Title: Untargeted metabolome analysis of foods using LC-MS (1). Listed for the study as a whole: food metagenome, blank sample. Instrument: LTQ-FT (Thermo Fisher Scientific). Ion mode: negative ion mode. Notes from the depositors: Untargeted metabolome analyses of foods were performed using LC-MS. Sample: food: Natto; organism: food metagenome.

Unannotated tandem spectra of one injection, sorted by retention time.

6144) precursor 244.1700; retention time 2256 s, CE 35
129.114:3 130.030:73 131.046:8 199.184:100 225.239:3

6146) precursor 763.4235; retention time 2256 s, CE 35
243.208:47 517.282:3 518.415:9 519.318:100 718.434:3 719.519:10 732.387:4 733.504:3 744.518:25 745.466:24 753.743:3

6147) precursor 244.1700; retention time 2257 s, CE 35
129.985:87 131.023:14 199.167:100 200.177:34 225.187:2

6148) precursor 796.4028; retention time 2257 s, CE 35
242.166:5 246.160:6 306.314:17 343.234:2 403.311:2 434.308:5 452.423:100 531.419:4 549.439:33 734.210:3 735.472:4 752.430:3 760.555:4 777.371:4 778.526:35 779.471:10

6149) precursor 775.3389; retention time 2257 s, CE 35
712.445:3 730.444:6 731.523:6 738.433:19 739.380:11 744.671:2 745.603:3 756.390:100 757.377:48

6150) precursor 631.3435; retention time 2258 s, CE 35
340.405:2 499.309:2 500.282:2 502.508:4 582.433:6 583.416:10 587.437:6 594.407:5 595.330:7 600.435:4 601.500:5 612.386:58 613.377:100

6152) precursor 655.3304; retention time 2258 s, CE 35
227.171:4 409.240:3 427.379:4 507.308:3 508.318:13 525.551:2 526.464:7 611.456:2 619.362:11 636.469:36 637.386:100

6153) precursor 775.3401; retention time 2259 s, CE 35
712.386:3 713.522:3 730.470:6 731.489:7 738.392:21 739.401:13 744.414:2 745.536:2 756.402:100 757.408:61

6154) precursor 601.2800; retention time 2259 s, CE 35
355.221:3 435.247:4 452.289:4 463.490:4 470.263:3 548.235:6 549.296:4 555.389:2 556.431:3 557.327:4 565.894:20 566.499:37 574.560:4 582.866:22 583.530:100 584.372:16 591.875:14 592.497:22

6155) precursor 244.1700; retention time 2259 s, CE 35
130.021:76 131.019:11 199.122:100 200.162:26 225.199:2

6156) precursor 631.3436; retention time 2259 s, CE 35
499.524:2 502.417:3 569.290:2 582.413:4 583.387:10 587.392:8 594.339:5 595.378:7 600.420:3 601.433:6 612.378:48 613.376:100 614.292:3

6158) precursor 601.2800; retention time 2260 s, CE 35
355.276:2 435.331:3 452.328:3 470.356:2 548.275:5 549.407:4 557.486:3 565.333:4 566.340:45 574.566:3 583.402:100 584.367:16 591.851:10 592.477:17

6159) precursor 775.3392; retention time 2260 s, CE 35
522.481:2 712.469:2 730.312:6 731.441:5 738.341:21 739.430:11 744.433:2 756.400:100 757.367:47

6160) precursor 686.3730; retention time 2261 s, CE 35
624.523:4 642.423:3 650.343:5 651.440:5 667.562:19 668.388:100 669.448:7

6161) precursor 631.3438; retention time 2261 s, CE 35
499.109:2 501.503:3 502.543:3 582.404:7 583.433:12 587.499:6 594.401:5 595.403:8 600.436:5 601.451:7 612.395:56 613.389:100 621.963:4

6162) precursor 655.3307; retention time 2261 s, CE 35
409.384:3 427.318:5 507.330:4 508.429:12 526.357:8 619.460:10 636.351:16 637.349:100

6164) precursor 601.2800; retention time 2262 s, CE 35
355.185:2 435.170:2 452.276:2 470.171:2 548.288:5 549.305:3 565.468:7 566.335:44 574.613:4 577.060:2 583.404:100 584.423:13 592.205:23 593.011:2

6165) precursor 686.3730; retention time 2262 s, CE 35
624.414:5 642.505:3 650.418:4 651.461:5 667.583:13 668.428:100 669.419:7

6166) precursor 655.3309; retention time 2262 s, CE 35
227.174:2 409.350:2 427.406:5 507.439:4 508.421:14 526.391:8 619.350:10 636.490:17 637.415:100

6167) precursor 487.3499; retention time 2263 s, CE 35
186.208:23 226.141:10 285.253:19 305.310:11 341.290:12 343.285:13 357.050:23 358.128:28 359.248:16 372.454:11 373.332:83 374.192:13 387.157:9 426.269:10 444.373:42 458.405:66 470.173:100 472.335:20

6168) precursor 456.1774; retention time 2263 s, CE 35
180.062:2 273.082:16 275.122:17 340.257:4 412.451:2 438.298:100

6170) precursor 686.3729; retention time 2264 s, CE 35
624.480:4 650.358:3 651.341:4 667.587:13 668.424:100 669.452:8

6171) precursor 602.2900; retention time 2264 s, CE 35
355.273:3 435.187:2 452.322:3 470.344:2 548.293:5 549.273:6 565.484:6 566.342:48 567.393:15 574.629:2 583.423:100 584.370:40 585.349:4 592.549:31 593.511:4

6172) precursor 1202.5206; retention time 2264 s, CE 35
555.471:3 628.175:2 798.317:6 799.314:3 927.448:7 928.447:3 1149.314:2 1158.513:3 1166.440:7 1167.505:18 1168.549:7 1184.506:52 1185.518:100 1186.563:36

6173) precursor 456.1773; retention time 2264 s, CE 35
180.154:4 197.178:5 209.112:2 211.091:4 223.090:3 227.067:4 273.043:22 275.158:18 282.128:3 325.078:4 326.098:3 339.196:3 340.140:8 350.260:2 394.292:3 411.260:4 412.387:3 438.210:100

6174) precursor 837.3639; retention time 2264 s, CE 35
571.326:11 572.419:4 589.368:46 590.380:15 621.376:6 718.361:18 719.457:6 736.406:18 737.463:7 757.421:10 758.469:6 775.370:36 776.436:16 793.432:37 794.512:21 801.403:5 819.401:100 820.419:47

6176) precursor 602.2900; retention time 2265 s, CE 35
355.294:3 435.220:3 452.309:3 470.292:3 548.234:6 549.291:5 566.252:54 567.344:16 574.638:3 583.423:100 584.355:41 585.484:6 592.553:27 593.461:3

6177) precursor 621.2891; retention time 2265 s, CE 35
185.051:3 229.055:4 277.279:3 278.168:9 298.240:2 391.242:9 430.264:2 502.270:3 520.337:49 558.743:5 559.443:38 577.272:100 585.379:3 591.458:4 602.477:29 603.330:46 612.258:4

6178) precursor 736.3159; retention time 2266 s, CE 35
391.278:2 520.341:6 559.317:6 571.299:5 589.437:42 607.364:66 682.491:2 688.421:6 692.454:2 700.366:4 718.383:100 719.363:3

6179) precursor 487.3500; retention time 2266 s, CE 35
301.300:19 324.135:14 343.277:15 355.253:19 358.259:14 360.293:26 373.097:100 373.835:20 374.437:67 389.215:34 401.281:19 414.323:13 417.187:17 444.233:90 445.356:97 459.421:17 470.387:78 471.197:25
